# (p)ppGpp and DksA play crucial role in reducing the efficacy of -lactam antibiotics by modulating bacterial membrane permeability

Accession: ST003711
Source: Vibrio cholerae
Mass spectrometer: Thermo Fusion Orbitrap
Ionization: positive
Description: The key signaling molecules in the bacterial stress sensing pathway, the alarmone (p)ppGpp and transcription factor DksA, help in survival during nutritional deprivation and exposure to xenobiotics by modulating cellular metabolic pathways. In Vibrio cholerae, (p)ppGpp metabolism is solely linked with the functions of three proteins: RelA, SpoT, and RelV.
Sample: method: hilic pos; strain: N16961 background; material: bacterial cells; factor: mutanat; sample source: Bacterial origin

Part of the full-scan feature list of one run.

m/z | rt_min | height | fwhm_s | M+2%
392.6517 | 17.09 | 5.2e3 | 69 | -
201.0264 | 17.12 | 6.1e3 | 255 | -
153.0910 | 17.12 | 4.8e3 | 119 | -
129.0911 | 17.12 | 4.8e3 | 34 | -
388.7202 | 17.12 | 4.7e3 | 89 | -
170.1176 | 17.12 | 4.5e3 | 46 | -
95.0605 | 17.12 | 4.4e3 | 76 | -
195.1227 | 17.15 | 9.7e3 | 11 | -
376.9290 | 17.18 | 6.3e3 | 121 | -
340.6856 | 17.18 | 4.6e3 | 18 | -
157.0860 | 17.18 | 4.6e3 | 105 | -
196.9524 | 17.21 | 1.3e4 | 486 | -
175.1329 | 17.21 | 1.0e4 | 241 | -
468.5818 | 17.24 | 6.0e3 | 23 | -
236.1129 | 17.24 | 5.3e3 | 140 | -
269.2112 | 17.27 | 8.0e3 | 105 | -
306.2639 | 17.27 | 5.8e3 | 151 | -
217.0496 | 17.27 | 4.5e3 | 113 | -
219.0176 | 17.30 | 1.1e4 | 216 | -
195.1228 | 17.30 | 1.0e4 | 9 | -
126.0550 | 17.33 | 5.2e3 | 156 | -
173.1172 | 17.33 | 4.9e3 | 55 | -
376.7879 | 17.33 | 4.5e3 | 76 | -
123.1169 | 17.33 | 4.2e3 | 27 | -
185.1536 | 17.36 | 8.9e3 | 213 | -
123.0918 | 17.36 | 7.0e3 | 18 | -
572.6772 | 17.36 | 5.9e3 | 101 | -
85.1013 | 17.39 | 2.1e4 | 78 | -
185.0463 | 17.39 | 4.8e3 | 234 | -
235.1904 | 17.39 | 4.5e3 | 51 | -
172.8514 | 17.42 | 4.8e3 | 73 | -
115.0885 | 17.42 | 4.3e3 | 108 | -
195.1226 | 17.45 | 8.4e3 | 9 | -
83.0857 | 17.45 | 6.7e3 | 330 | -
135.1169 | 17.48 | 4.2e3 | 16 | -
184.0455 | 17.51 | 2.8e4 | 193 | -
469.2772 | 17.51 | 7.4e3 | 197 | -
310.3106 | 17.51 | 4.5e3 | 60 | -
190.1074 | 17.51 | 4.2e3 | 39 | -
177.0546 | 17.54 | 4.4e3 | 110 | -
74.0602 | 17.56 | 1.2e4 | 360 | -
351.3300 | 17.56 | 5.3e3 | 204 | -
83.0605 | 17.56 | 4.8e3 | 23 | -
340.6856 | 17.56 | 4.7e3 | 12 | -
152.1282 | 17.59 | 1.1e4 | 220 | -
109.1013 | 17.59 | 5.1e3 | 140 | -
332.8110 | 17.59 | 4.5e3 | 20 | -
169.0374 | 17.59 | 4.3e3 | 39 | -
171.1016 | 17.62 | 5.3e3 | 64 | -
538.1627 | 17.62 | 5.2e3 | 23 | -
102.0551 | 17.62 | 5.0e3 | 252 | -
125.1074 | 17.62 | 4.3e3 | 21 | -
277.2653 | 17.65 | 2.0e4 | 176 | -
276.2533 | 17.65 | 7.6e3 | 20 | -
468.5818 | 17.65 | 4.9e3 | 53 | -
116.9860 | 17.68 | 5.7e3 | 177 | -
177.1121 | 17.68 | 5.0e3 | 37 | -
283.2632 | 17.71 | 5.5e3 | 108 | -
104.0707 | 17.74 | 8.1e3 | 130 | -
84.0445 | 17.74 | 5.5e3 | 195 | -
392.9065 | 17.74 | 4.7e3 | 57 | -
159.1016 | 17.74 | 4.6e3 | 51 | -
165.0509 | 17.77 | 2.6e4 | 121 | -
113.0598 | 17.77 | 4.8e3 | 122 | -
483.0760 | 17.80 | 1.6e4 | 412 | -
466.1397 | 17.83 | 2.4e4 | 243 | -
280.9497 | 17.83 | 6.4e3 | 348 | -
358.9800 | 17.83 | 4.6e3 | 23 | -
302.7457 | 17.83 | 4.5e3 | 20 | -
298.2208 | 17.83 | 4.2e3 | 44 | -
408.7230 | 17.86 | 4.2e3 | 99 | -
153.1274 | 17.89 | 1.8e4 | 179 | -
195.1227 | 17.89 | 9.1e3 | 21 | -
127.1230 | 17.89 | 5.6e3 | 137 | -
138.0550 | 17.89 | 4.8e3 | 25 | -
371.1014 | 17.92 | 1.4e4 | 144 | -
156.0768 | 17.92 | 1.0e4 | 312 | -
429.0891 | 17.92 | 8.9e3 | 60 | -
209.1536 | 17.92 | 5.1e3 | 126 | -
331.2844 | 17.92 | 4.8e3 | 80 | -
280.2758 | 17.92 | 4.7e3 | 66 | -
348.3110 | 17.92 | 4.6e3 | 73 | -
310.8202 | 17.92 | 4.4e3 | 11 | -
176.0230 | 17.95 | 1.2e4 | 296 | -
340.6856 | 17.95 | 5.2e3 | 20 | -
302.8687 | 17.95 | 4.5e3 | 53 | -
151.0965 | 17.98 | 1.3e4 | 178 | -
158.9965 | 17.98 | 1.1e4 | 200 | -
544.6558 | 17.98 | 4.4e3 | 12 | -
378.6809 | 17.98 | 4.4e3 | 32 | -
144.1020 | 18.01 | 4.5e3 | 44 | -
215.1642 | 18.04 | 8.8e3 | 156 | -
286.7767 | 18.04 | 5.4e3 | 16 | -
195.0876 | 18.04 | 5.0e3 | 75 | -
562.6274 | 18.04 | 4.2e3 | 18 | -
195.1227 | 18.07 | 8.3e3 | 18 | -
221.1536 | 18.07 | 7.1e3 | 117 | -
484.0762 | 18.07 | 6.1e3 | 254 | -
332.8110 | 18.07 | 4.7e3 | 32 | -
266.8392 | 18.07 | 4.5e3 | 110 | -
97.1013 | 18.07 | 4.4e3 | 50 | -
75.0554 | 18.10 | 6.8e3 | 110 | -
73.0649 | 18.13 | 7.1e3 | 94 | -
362.7146 | 18.13 | 5.2e3 | 35 | -
207.1743 | 18.16 | 7.8e3 | 128 | -
227.2006 | 18.16 | 7.0e3 | 227 | -
217.2162 | 18.16 | 6.9e3 | 119 | -
125.0710 | 18.16 | 6.9e3 | 121 | -
163.0390 | 18.16 | 4.7e3 | 87 | -
221.1384 | 18.16 | 4.5e3 | 30 | -
185.1172 | 18.18 | 5.4e3 | 73 | -
200.1839 | 18.18 | 4.4e3 | 75 | -
107.0704 | 18.21 | 1.9e4 | 738 | -
171.1380 | 18.21 | 1.4e4 | 213 | -
234.2428 | 18.21 | 1.2e4 | 145 | -
272.2584 | 18.21 | 6.2e3 | 66 | -
127.0754 | 18.21 | 6.1e3 | 67 | -
138.9195 | 18.21 | 6.0e3 | 193 | -
414.6183 | 18.21 | 4.3e3 | 62 | -
149.0234 | 18.24 | 4.4e4 | 667 | -
255.2319 | 18.24 | 1.2e4 | 188 | -
256.1908 | 18.24 | 6.5e3 | 99 | -
253.1799 | 18.24 | 5.4e3 | 87 | -
123.0846 | 18.24 | 4.2e3 | 37 | -
133.0860 | 18.27 | 1.0e4 | 115 | -
125.0962 | 18.27 | 7.6e3 | 135 | -
448.1167 | 18.27 | 6.6e3 | 23 | -
386.6939 | 18.27 | 4.7e3 | 106 | -
294.2912 | 18.27 | 4.4e3 | 30 | -
201.1486 | 18.27 | 4.3e3 | 69 | -
109.0761 | 18.30 | 1.3e4 | 408 | -
320.8401 | 18.30 | 4.5e3 | 23 | -
446.1195 | 18.36 | 3.1e4 | 238 | -
137.1326 | 18.36 | 3.0e4 | 259 | -
143.1067 | 18.36 | 1.1e4 | 200 | -
197.1536 | 18.36 | 7.6e3 | 87 | -
169.1223 | 18.36 | 6.6e3 | 91 | -
219.1744 | 18.36 | 6.2e3 | 151 | -
538.1628 | 18.36 | 4.6e3 | 41 | -
485.0735 | 18.39 | 5.1e3 | 144 | -
87.0442 | 18.39 | 4.8e3 | 112 | -
484.6530 | 18.39 | 4.5e3 | 110 | -
447.1166 | 18.42 | 2.2e4 | 236 | -
183.1380 | 18.42 | 4.8e3 | 62 | -
157.0860 | 18.42 | 4.3e3 | 87 | -
288.2250 | 18.45 | 1.4e4 | 255 | -
139.0754 | 18.45 | 1.3e4 | 117 | -
81.0700 | 18.45 | 1.1e4 | 206 | -
95.0605 | 18.45 | 4.9e3 | 50 | -
138.1359 | 18.45 | 4.6e3 | 50 | -
176.0920 | 18.45 | 4.2e3 | 30 | -
136.1050 | 18.48 | 1.2e4 | 547 | -
355.0115 | 18.48 | 5.0e3 | 20 | -
173.1172 | 18.48 | 4.8e3 | 87 | -
310.8203 | 18.48 | 4.4e3 | 44 | -
243.2319 | 18.48 | 4.3e3 | 28 | -
195.1227 | 18.51 | 7.2e3 | 16 | -
155.1067 | 18.51 | 7.0e3 | 84 | -
410.7203 | 18.51 | 5.3e3 | 133 | -
162.0761 | 18.54 | 4.7e3 | 99 | -
123.1169 | 18.54 | 4.4e3 | 16 | -
376.9289 | 18.54 | 4.3e3 | 57 | -
200.1726 | 18.57 | 9.2e3 | 232 | -
334.8647 | 18.57 | 4.6e3 | 50 | -
271.2268 | 18.60 | 1.3e4 | 273 | -
168.1231 | 18.60 | 4.4e3 | 64 | -
225.1849 | 18.60 | 4.4e3 | 41 | -
127.1118 | 18.63 | 5.8e3 | 122 | -
166.0518 | 18.63 | 4.4e3 | 53 | -
181.1223 | 18.63 | 4.4e3 | 53 | -
235.1904 | 18.63 | 4.3e3 | 19 | -
195.1228 | 18.66 | 1.1e4 | 18 | -
234.1337 | 18.66 | 8.3e3 | 296 | -
237.1849 | 18.66 | 4.2e3 | 14 | -
138.0550 | 18.69 | 5.1e3 | 64 | -
305.2516 | 18.72 | 1.6e4 | 275 | -
200.1281 | 18.72 | 5.9e3 | 62 | -
152.8883 | 18.72 | 5.5e3 | 376 | -
306.2720 | 18.72 | 4.4e3 | 89 | -
79.0214 | 18.75 | 3.4e4 | 169 | -
218.0336 | 18.75 | 1.3e4 | 263 | -
223.1693 | 18.75 | 4.9e3 | 110 | -
284.7795 | 18.75 | 4.3e3 | 27 | -
392.9064 | 18.75 | 4.3e3 | 34 | -
466.1488 | 18.78 | 6.4e3 | 92 | -
190.1074 | 18.78 | 4.9e3 | 25 | -
177.0071 | 18.81 | 1.6e4 | 220 | -
124.0394 | 18.83 | 3.3e4 | 204 | -
151.1118 | 18.83 | 6.5e3 | 224 | -
177.0547 | 18.83 | 4.7e3 | 37 | -
351.3300 | 18.83 | 4.4e3 | 11 | -
116.0166 | 18.86 | 1.0e4 | 328 | -
141.0910 | 18.86 | 6.7e3 | 99 | -
116.1071 | 18.86 | 4.5e3 | 68 | -
236.1129 | 18.89 | 5.2e3 | 21 | -
172.8514 | 18.89 | 5.0e3 | 85 | -
110.0601 | 18.89 | 4.6e3 | 83 | -
195.1227 | 18.92 | 1.1e4 | 12 | -
144.1020 | 18.92 | 4.6e3 | 18 | -
123.0554 | 18.95 | 3.9e4 | 747 | -
